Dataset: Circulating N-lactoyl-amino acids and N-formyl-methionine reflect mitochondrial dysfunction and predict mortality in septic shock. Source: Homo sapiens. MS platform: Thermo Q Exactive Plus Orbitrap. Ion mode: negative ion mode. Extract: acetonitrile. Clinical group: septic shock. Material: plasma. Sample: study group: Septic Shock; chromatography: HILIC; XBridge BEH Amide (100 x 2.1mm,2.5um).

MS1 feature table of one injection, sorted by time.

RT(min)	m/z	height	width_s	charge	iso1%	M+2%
6.33	727.002	6.2e4	6	-	-	-
6.35	343.995	1.2e6	5	1	8	-
6.35	627.113	4.8e5	5	-	-	-
6.35	240.001	4.3e5	6	-	-	-
6.35	115.004	4.3e5	7	-	-	-
6.35	166.015	4.2e5	6	-	-	-
6.35	147.030	4.1e5	8	-	-	-
6.35	247.051	2.0e5	7	-	-	-
6.35	629.112	1.8e5	5	-	-	-
6.35	351.009	1.8e5	5	-	-	-
6.35	248.024	1.7e5	5	-	-	-
6.35	201.026	1.5e5	8	-	-	-
6.35	431.023	1.5e5	5	-	-	-
6.35	395.056	1.3e5	6	-	-	-
6.35	261.073	1.2e5	8	-	-	-
6.35	116.018	1.0e5	22	-	-	-
6.35	283.023	9.0e4	6	-	-	-
6.35	247.094	9.0e4	7	-	-	-
6.35	117.929	6.1e4	19	-	-	-
6.37	389.126	9.5e4	9	-	-	-
6.37	379.083	6.6e4	11	-	-	-
6.39	101.061	8.3e5	11	-	-	-
6.39	83.025	7.0e5	12	-	-	-
6.39	143.021	6.7e5	9	-	-	-
6.39	396.115	2.3e5	6	-	-	-
6.39	174.013	9.6e4	6	-	-	-
6.39	203.068	9.4e4	10	-	-	-
6.39	103.004	8.9e4	13	-	-	-
6.39	346.056	8.8e4	12	-	-	-
6.41	101.025	6.5e5	22	-	-	-
6.41	100.986	6.0e5	10	-	-	-
6.41	114.933	2.6e5	5	-	-	-
6.41	96.009	2.4e5	19	-	-	-
6.41	134.919	1.7e5	5	-	-	-
6.41	216.922	1.4e5	5	-	-	-
6.41	352.946	1.1e5	12	-	-	-
6.41	262.955	9.3e4	10	-	-	-
6.41	144.976	8.4e4	15	-	-	-
6.41	126.905	7.7e4	12	-	-	-
6.41	392.939	6.5e4	7	-	-	-
